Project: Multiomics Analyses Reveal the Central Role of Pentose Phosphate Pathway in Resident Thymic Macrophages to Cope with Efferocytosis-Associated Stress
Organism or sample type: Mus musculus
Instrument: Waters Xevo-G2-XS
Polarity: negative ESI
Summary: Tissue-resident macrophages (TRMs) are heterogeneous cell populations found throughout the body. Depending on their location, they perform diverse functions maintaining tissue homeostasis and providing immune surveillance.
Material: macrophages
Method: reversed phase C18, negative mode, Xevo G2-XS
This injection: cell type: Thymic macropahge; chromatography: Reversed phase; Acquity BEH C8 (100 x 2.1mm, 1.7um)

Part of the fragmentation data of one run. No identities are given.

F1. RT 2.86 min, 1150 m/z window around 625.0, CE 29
mz        abundance
-------------------
87.0      767
97.0      995
97.1      529
99.9      480
115.9     437
116.9     871
143.1     588
145.1     398
153.0     460
155.0     367
155.0     457
159.9     999
177.1     365
177.9     399
178.9     439
196.9     819
196.9     886
207.1     480
214.9     523
234.1     431
274.9     670
381.1     622

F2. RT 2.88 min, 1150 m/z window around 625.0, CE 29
mz        abundance
-------------------
79.0      601
87.0      574
97.0      956
97.1      402
99.9      381
107.1     333
115.9     389
116.9     812
129.1     318
136.9     379
143.1     466
154.9     323
155.0     393
159.9     999
177.1     403
177.9     460
178.9     433
196.9     739
214.9     599
245.2     300
274.9     599
274.9     492

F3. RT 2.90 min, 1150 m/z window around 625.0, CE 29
mz        abundance
-------------------
79.0      453
80.0      252
87.0      304
97.0      658
97.1      278
99.9      209
115.9     247
116.9     507
136.9     209
143.1     215
159.9     547
177.9     279
178.9     209
196.9     278
196.9     383
206.2     266
214.9     255
236.1     214
274.9     318
385.2     209
385.2     226
449.1     999

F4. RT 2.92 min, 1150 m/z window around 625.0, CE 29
mz        abundance
-------------------
79.0      332
80.0      275
87.0      252
97.0      475
99.9      160
115.9     192
116.9     440
143.1     193
154.9     192
159.9     473
177.9     195
178.9     187
196.9     374
205.2     161
214.9     239
221.2     595
236.1     169
236.1     223
274.9     300
385.2     187
449.1     999
450.2     211

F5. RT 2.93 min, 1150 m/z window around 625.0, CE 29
mz        abundance
-------------------
80.0      501
87.0      504
97.0      999
99.9      416
115.9     425
116.9     863
143.1     438
153.0     372
154.9     353
155.0     368
155.0     404
159.9     959
159.9     915
160.9     339
177.9     476
178.9     364
196.9     698
214.9     420
214.9     569
218.9     331
221.2     507
274.9     631

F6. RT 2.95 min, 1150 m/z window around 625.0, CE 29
mz        abundance
-------------------
80.0      154
87.0      232
97.0      335
99.9      172
115.9     181
116.9     348
143.1     158
155.0     162
159.9     424
177.9     201
178.9     170
193.1     141
196.9     221
196.9     287
214.9     225
218.9     135
251.1     237
252.1     193
267.1     999
268.1     141
274.9     190
274.9     209

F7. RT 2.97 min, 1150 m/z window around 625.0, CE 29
mz        abundance
-------------------
87.0      44
97.0      70
115.9     40
116.9     72
151.0     61
159.9     90
177.1     60
196.9     47
196.9     62
207.1     52
214.9     42
251.1     237
252.1     169
267.1     999
268.1     125
274.9     47

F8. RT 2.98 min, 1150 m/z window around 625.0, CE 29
mz        abundance
-------------------
79.0      410
87.0      223
97.0      352
99.9      193
115.9     254
116.9     432
143.1     166
151.0     214
155.0     191
159.9     553
177.1     191
177.9     218
178.9     200
196.9     346
207.1     173
214.9     258
251.1     237
252.1     164
267.1     999
274.9     301
356.1     460
464.3     212

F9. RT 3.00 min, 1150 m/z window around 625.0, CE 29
mz        abundance
-------------------
77.0      351
79.0      428
80.0      581
83.1      444
87.0      590
97.0      980
99.9      463
115.9     565
116.9     771
143.1     430
153.0     476
155.0     370
159.9     999
177.9     475
178.9     442
189.1     562
196.9     544
196.9     841
214.9     572
274.9     633
283.1     624
356.1     407

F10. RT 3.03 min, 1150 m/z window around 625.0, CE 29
mz        abundance
-------------------
97.0      57
148.1     268
177.1     372
178.1     41
192.1     135
205.1     244
207.1     48
220.1     712
221.2     999
222.2     109
236.1     82

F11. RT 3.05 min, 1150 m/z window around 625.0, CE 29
mz        abundance
-------------------
80.0      143
96.0      94
97.0      999
116.9     50
148.1     87
159.9     62
177.1     143
192.1     56
196.9     53
205.1     79
209.1     655
210.1     53
220.1     213
221.2     320
222.2     42
241.0     42
274.9     40

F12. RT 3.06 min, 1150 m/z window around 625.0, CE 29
mz        abundance
-------------------
80.0      211
81.0      85
96.0      86
97.0      930
115.9     70
116.9     104
159.9     124
179.1     72
196.9     109
201.0     107
209.1     457
214.9     71
221.2     92
241.0     420
242.0     84
244.0     83
256.0     249
274.9     87
297.1     304
329.1     999
330.1     155

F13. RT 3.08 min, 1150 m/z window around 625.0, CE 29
mz        abundance
-------------------
79.0      267
80.0      410
87.0      149
97.0      577
99.0      365
113.0     168
116.9     210
152.1     355
159.9     260
167.0     240
196.9     180
196.9     190
197.0     494
205.2     149
209.2     629
241.0     466
256.0     238
274.9     176
297.1     310
329.1     999
330.1     181
403.2     545

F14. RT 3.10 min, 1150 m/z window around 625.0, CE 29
mz        abundance
-------------------
79.0      298
97.0      114
113.0     47
116.9     53
136.1     149
159.9     69
167.0     441
177.1     43
192.1     83
193.2     72
197.0     899
198.0     44
205.2     206
209.2     57
285.1     47
290.1     56
403.2     999
404.2     169
937.0     55
937.5     48

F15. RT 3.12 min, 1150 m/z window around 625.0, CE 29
mz        abundance
-------------------
79.0      337
80.0      154
87.0      153
97.0      444
108.0     124
113.0     207
115.9     139
116.9     237
153.0     128
159.9     259
161.0     138
167.0     476
196.9     195
197.0     999
205.2     214
214.9     130
214.9     142
274.9     150
290.1     179
403.2     881
403.2     882
404.2     192

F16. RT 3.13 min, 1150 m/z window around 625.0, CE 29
mz        abundance
-------------------
80.0      364
87.0      334
97.0      999
113.0     347
115.9     435
116.9     500
136.9     316
153.0     306
155.0     333
159.9     581
159.9     609
161.0     282
177.9     304
178.9     251
196.9     541
214.9     275
214.9     364
221.2     275
251.2     288
274.9     348
290.1     300
313.3     240

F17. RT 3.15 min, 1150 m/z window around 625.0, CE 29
mz        abundance
-------------------
77.0      266
80.0      232
87.0      309
97.0      999
97.1      259
99.9      274
113.0     292
115.9     390
116.9     522
155.0     250
159.9     586
177.9     215
178.9     268
183.0     236
196.9     441
196.9     440
214.9     290
274.9     336
274.9     353
310.2     410
313.3     271
323.2     649

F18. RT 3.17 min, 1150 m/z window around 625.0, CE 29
mz        abundance
-------------------
80.0      232
87.0      251
97.0      857
115.9     355
116.9     407
149.0     437
154.9     225
159.9     464
177.9     234
196.9     283
196.9     443
205.2     228
214.9     282
274.9     351
310.2     308
313.3     285
323.2     620
345.3     289
355.2     445
355.2     510
391.3     999
392.3     229

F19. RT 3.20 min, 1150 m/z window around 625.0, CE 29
mz        abundance
-------------------
97.0      999
115.9     606
116.9     633
137.0     394
154.9     395
155.0     403
156.0     488
159.9     915
177.9     422
178.9     425
196.9     612
196.9     791
205.1     480
214.9     476
214.9     668
274.9     579
274.9     519
295.2     457
295.2     450
313.3     558
391.3     645
498.3     494

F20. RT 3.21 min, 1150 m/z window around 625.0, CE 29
mz        abundance
-------------------
77.0      360
80.0      357
97.0      999
99.9      324
115.9     482
116.9     491
153.0     335
154.9     349
155.0     362
159.9     678
172.0     310
177.9     357
178.9     402
188.9     355
189.1     354
196.9     453
196.9     613
214.9     394
274.9     439
295.2     369
295.2     377
313.3     443

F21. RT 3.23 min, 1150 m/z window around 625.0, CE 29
mz        abundance
-------------------
79.0      378
97.0      360
111.0     291
115.9     212
116.9     214
159.9     243
162.1     164
196.9     189
219.1     295
251.2     280
267.1     164
274.9     200
285.1     153
313.3     180
355.2     250
355.2     238
385.2     999
386.2     210
449.1     780
450.2     165
479.2     399
479.2     449

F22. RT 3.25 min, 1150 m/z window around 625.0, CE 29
mz        abundance
-------------------
79.0      999
80.0      483
83.1      559
93.0      653
97.0      795
115.9     499
116.9     580
159.9     498
159.9     491
196.9     596
214.9     455
227.0     725
267.1     828
274.9     540
285.1     501
295.2     439
297.1     412
297.1     425
313.3     462
319.1     566
385.2     868
449.1     762

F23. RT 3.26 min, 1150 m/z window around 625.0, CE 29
mz        abundance
-------------------
79.0      374
80.0      342
83.1      295
97.0      955
115.9     449
116.9     375
153.0     310
155.0     384
159.9     562
183.0     374
196.9     281
196.9     479
205.2     999
214.9     313
227.0     543
267.1     661
269.1     285
274.9     380
295.2     362
297.1     310
297.1     380
313.3     529

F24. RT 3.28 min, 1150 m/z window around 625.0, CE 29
mz        abundance
-------------------
97.0      271
115.9     174
116.9     141
159.9     158
183.0     183
188.9     119
196.9     157
205.2     259
274.9     131
289.1     999
290.1     201
295.2     134
295.2     131
303.1     172
304.1     283
307.1     389
313.2     156
313.3     148
322.1     165
385.2     214
449.1     123
449.2     128

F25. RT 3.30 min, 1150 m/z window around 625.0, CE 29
mz        abundance
-------------------
79.0      170
81.0      141
149.0     65
205.2     42
243.0     192
285.1     54
355.2     408
356.2     54
385.2     999
386.2     146
447.1     50
449.1     629
450.2     85

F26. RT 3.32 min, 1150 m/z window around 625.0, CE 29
mz        abundance
-------------------
79.0      170
81.0      145
149.0     66
205.2     48
243.0     197
285.1     57
355.2     390
356.2     50
385.2     999
386.2     144
449.1     603
450.2     86
471.1     42

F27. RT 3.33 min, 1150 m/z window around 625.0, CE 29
mz        abundance
-------------------
75.0      310
79.0      195
81.0      141
93.0      62
97.0      75
143.1     189
149.0     68
161.1     175
205.2     84
217.1     110
243.0     170
273.1     94
285.1     110
355.2     346
356.2     61
385.2     999
386.2     148
449.1     549
450.2     89

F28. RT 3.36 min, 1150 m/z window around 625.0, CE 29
mz        abundance
-------------------
97.0      199
115.9     139
153.0     121
159.9     97
183.0     165
196.9     119
205.2     158
250.1     205
251.0     111
267.1     999
268.1     412
283.1     702
283.1     111
284.1     102
295.2     186
299.1     103
313.3     207
385.2     165
406.2     382
449.1     117

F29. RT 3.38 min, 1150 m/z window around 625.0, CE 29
mz        abundance
-------------------
79.0      190
81.0      155
97.0      82
149.0     82
205.2     154
243.0     141
267.1     95
283.1     85
285.1     66
295.2     66
313.3     87
329.3     74
355.2     372
385.2     999
386.2     145
449.1     466
450.2     86
471.1     91

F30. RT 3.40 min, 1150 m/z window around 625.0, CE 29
mz        abundance
-------------------
79.0      166
81.0      138
149.0     53
205.2     61
243.0     148
285.1     53
355.2     396
356.2     48
385.2     999
386.2     141
449.1     595
450.2     87
471.1     67
